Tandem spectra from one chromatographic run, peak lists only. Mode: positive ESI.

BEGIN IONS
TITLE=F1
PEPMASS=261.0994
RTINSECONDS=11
105.0299 50
116.9529 83
132.9003 50
163.0721 38
177.0221 67
177.9164 100
182.9829 57
187.8737 40
192.9973 52
200.9638 52
203.0720 57
211.9846 45
213.0777 45
216.9646 88
222.9070 48
229.9522 55
233.0655 83
237.9595 45
237.9777 69
240.9724 43
254.9235 48
255.0002 83
END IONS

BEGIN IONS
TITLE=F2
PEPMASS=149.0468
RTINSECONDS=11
82.0061 8
84.0099 8
84.9533 13
84.9958 8
86.9874 18
100.0016 7
105.0302 47
105.9583 10
110.0051 52
114.9876 7
118.9902 9
120.0104 10
128.0152 100
128.0365 6
131.9975 8
138.9844 8
141.0028 6
146.0292 39
END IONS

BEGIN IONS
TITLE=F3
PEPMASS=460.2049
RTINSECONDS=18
116.9885 6
118.0823 100
120.0610 13
121.0662 5
131.0497 4
145.0488 16
148.0620 11
149.0562 7
163.0724 11
231.0321 4
278.9919 5
281.1246 4
335.0007 5
351.0208 4
353.1017 5
END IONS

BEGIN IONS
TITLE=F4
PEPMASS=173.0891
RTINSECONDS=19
84.0398 7
112.0729 8
114.0510 6
116.0671 50
126.0861 6
127.0780 9
128.1024 8
128.9819 9
130.0461 12
131.0786 5
139.0714 8
141.0165 10
145.0120 5
146.9583 10
149.9359 5
154.0406 8
155.1099 5
156.9588 11
173.0896 100
END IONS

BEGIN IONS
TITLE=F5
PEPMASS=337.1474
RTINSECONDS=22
82.0673 1
86.0945 2
107.0678 1
118.0847 1
127.0363 1
132.1003 2
133.1069 1
156.9464 1
171.0245 1
177.9191 1
198.0811 1
230.1299 1
233.0795 1
245.0418 1
256.0559 1
270.1255 1
293.1540 1
299.0847 1
300.1104 1
321.3522 1
335.1403 1
337.1472 100
END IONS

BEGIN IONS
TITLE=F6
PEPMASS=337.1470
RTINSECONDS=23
84.0383 1
132.0980 2
134.1058 1
136.0722 1
143.0266 1
146.0735 1
159.0571 1
159.9451 1
164.9717 1
179.0767 1
186.0689 1
201.1475 1
207.0070 1
207.0259 1
227.0517 1
250.1633 1
252.1860 1
275.0335 1
335.1354 1
335.1645 1
335.2431 1
337.1466 100
END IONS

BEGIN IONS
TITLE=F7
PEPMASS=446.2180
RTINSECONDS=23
86.0905 17
132.0994 100
133.1021 4
149.0570 10
315.1666 10
END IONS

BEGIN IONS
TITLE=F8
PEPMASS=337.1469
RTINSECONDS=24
86.0910 1
114.9455 1
132.0999 3
173.9633 1
174.0712 1
177.0594 1
202.0889 1
203.0751 1
211.0564 1
231.0413 1
240.0248 1
248.0940 1
259.1024 1
268.9710 1
273.0926 1
274.9986 1
280.9015 1
285.0711 1
297.0664 1
313.0099 1
335.1198 2
337.1475 100
END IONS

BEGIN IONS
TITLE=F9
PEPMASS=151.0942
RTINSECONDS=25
89.0549 100
90.0622 6
95.0811 4
107.0661 14
118.0419 4
123.0452 5
130.0274 4
133.0811 11
140.0355 4
146.0277 5
149.0510 4
151.0944 46
END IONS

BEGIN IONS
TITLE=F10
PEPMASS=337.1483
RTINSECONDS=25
132.0985 2
157.0834 1
162.0716 1
164.1064 1
167.0116 1
179.1027 1
185.0446 1
185.0905 1
206.1026 1
212.0427 1
228.9806 1
232.9750 1
235.0305 1
257.0569 1
284.0757 1
292.9259 1
293.9001 1
313.9905 1
319.1022 1
320.1352 1
331.1161 1
337.1480 100
END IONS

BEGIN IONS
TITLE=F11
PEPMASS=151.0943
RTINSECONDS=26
87.0399 6
89.0550 100
133.0847 11
137.0266 11
146.0295 7
151.0944 39
END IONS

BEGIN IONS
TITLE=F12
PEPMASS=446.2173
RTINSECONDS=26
86.0922 19
131.0766 4
132.0996 100
133.1012 9
149.0544 11
203.0535 4
315.1590 9
330.0721 7
END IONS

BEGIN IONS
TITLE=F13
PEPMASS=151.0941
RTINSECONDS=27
89.0554 100
128.0148 4
133.0828 7
151.0933 42
END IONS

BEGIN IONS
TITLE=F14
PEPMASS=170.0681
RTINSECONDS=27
81.0669 6
101.0571 7
102.0881 6
104.0272 19
111.0418 6
112.0245 9
121.0715 7
124.0756 14
141.0496 5
142.0770 6
143.1161 5
148.0557 9
150.9681 6
151.0999 13
152.0709 14
153.0934 12
159.0499 11
163.0253 12
170.0673 100
END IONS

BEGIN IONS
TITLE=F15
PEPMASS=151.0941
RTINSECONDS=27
89.0552 100
107.0669 6
127.0388 5
128.0177 5
133.0832 5
151.0943 59
END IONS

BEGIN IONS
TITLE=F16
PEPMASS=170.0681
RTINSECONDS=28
89.0543 8
90.0569 3
104.0276 8
110.9360 3
113.0306 19
113.0578 7
122.0379 8
123.0756 3
126.0400 3
135.0843 6
141.0565 4
145.0143 5
148.0525 10
151.0498 4
151.0883 8
152.0808 4
153.0838 4
154.0587 5
163.0135 3
163.0625 6
164.0348 6
170.0682 100
END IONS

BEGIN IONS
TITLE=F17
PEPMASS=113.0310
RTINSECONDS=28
85.0225 100
88.9484 39
90.9447 39
93.0155 61
95.0460 43
97.9852 47
98.0075 57
108.9517 33
END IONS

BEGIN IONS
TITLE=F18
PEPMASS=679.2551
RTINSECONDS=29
149.0547 7
249.0763 5
279.0536 7
307.8263 4
337.1028 40
338.1043 21
365.1362 100
365.7379 5
366.1386 19
370.1135 6
391.0112 5
414.0831 5
414.9712 6
415.0858 5
452.9277 5
480.0297 5
480.9021 7
484.5244 6
493.0550 5
529.0458 5
545.4466 6
585.8780 6
END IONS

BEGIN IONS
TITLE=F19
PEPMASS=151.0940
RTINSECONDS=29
89.0549 100
99.0396 4
133.0838 17
151.0951 39
END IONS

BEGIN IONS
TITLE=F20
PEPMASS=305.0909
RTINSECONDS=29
97.0255 7
137.0129 6
145.0180 6
154.0415 6
156.0522 7
159.0736 10
163.0267 6
173.0945 7
173.1301 6
181.0333 7
182.0658 6
207.0558 42
209.0539 6
209.9660 7
225.0065 9
225.0362 6
225.0712 9
249.0683 8
258.9779 6
265.9747 6
303.1420 7
305.0923 100
END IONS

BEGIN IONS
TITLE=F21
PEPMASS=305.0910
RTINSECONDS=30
87.0390 10
101.0553 6
110.0570 6
134.0361 11
145.0138 11
159.0695 6
163.0243 7
175.0499 8
175.9706 6
177.0509 9
181.0377 14
189.0418 30
190.0221 9
191.0201 9
191.0843 8
204.0006 6
205.0366 9
207.0526 85
225.0652 15
257.1485 7
287.1304 7
305.0892 100
END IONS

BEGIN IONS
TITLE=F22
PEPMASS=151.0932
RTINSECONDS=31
89.0548 100
113.0371 5
133.0844 9
151.0945 42
END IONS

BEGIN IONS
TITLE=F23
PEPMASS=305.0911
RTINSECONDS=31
113.0573 8
130.0703 6
130.0844 6
149.0438 6
159.0766 10
163.0227 8
181.0311 10
181.0827 6
189.0376 22
191.0266 9
202.1518 7
207.0507 28
208.0892 6
211.0656 9
225.0707 6
230.0250 6
246.0793 6
252.9743 8
253.0175 6
259.2449 8
263.0093 6
305.0923 100
END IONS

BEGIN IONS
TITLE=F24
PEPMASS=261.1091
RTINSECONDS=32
84.0351 12
85.0227 8
99.0364 7
105.0887 7
119.0637 7
131.0668 7
132.9565 9
143.9869 7
147.0648 8
152.0216 7
163.0300 11
168.0297 10
172.0451 7
178.0120 7
188.0019 7
215.0643 8
216.1463 7
218.9872 19
231.9906 8
234.9883 11
243.2300 9
261.1111 100
END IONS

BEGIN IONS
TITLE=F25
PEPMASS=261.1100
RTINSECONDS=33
99.0405 10
116.0777 5
117.0403 5
130.0471 5
137.0589 5
144.0618 4
162.9709 5
162.9893 6
189.1297 6
200.0561 5
203.0887 4
207.0671 7
211.0746 4
217.9781 6
218.0096 4
218.9541 12
220.0685 5
231.0491 5
237.0368 5
242.0684 4
249.1578 4
261.1095 100
END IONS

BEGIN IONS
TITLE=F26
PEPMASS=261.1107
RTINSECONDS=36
124.9887 6
127.0878 7
139.0699 15
144.0572 6
145.0508 6
159.0763 10
160.0825 8
163.0240 6
163.0755 9
189.0831 9
192.8568 10
195.0450 6
201.0733 14
207.0803 7
209.1510 15
214.0982 10
215.0960 8
228.0831 7
229.0565 6
245.0659 6
257.2525 7
261.1095 100
END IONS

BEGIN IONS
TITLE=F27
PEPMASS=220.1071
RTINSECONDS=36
95.0559 11
97.0233 5
176.1161 100
177.1192 6
220.1051 19
END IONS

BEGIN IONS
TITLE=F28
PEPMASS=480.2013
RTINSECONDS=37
120.0775 30
149.0139 4
157.0507 4
166.0450 4
166.0851 100
167.0879 14
175.1114 5
265.0380 4
284.0406 4
284.9301 5
337.1056 18
338.1052 5
353.9809 5
365.1320 6
418.0276 4
END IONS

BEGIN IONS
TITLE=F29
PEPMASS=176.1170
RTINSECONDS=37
82.0504 6
95.0547 18
97.0482 8
97.0593 6
106.0351 6
113.0687 9
115.0699 9
129.1048 8
130.0821 7
136.9259 6
139.0765 6
146.9467 5
147.0135 6
157.0916 11
159.0794 13
160.0784 7
173.0330 10
176.1173 100
END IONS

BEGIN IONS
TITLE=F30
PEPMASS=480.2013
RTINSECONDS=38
120.0767 22
149.0576 10
166.0839 100
167.0873 13
337.1093 16
END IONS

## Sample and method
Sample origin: Homo sapiens
Mass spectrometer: maXis
Material: skin
Clinical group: healthy
Study: DrugMetabolism
Keywords: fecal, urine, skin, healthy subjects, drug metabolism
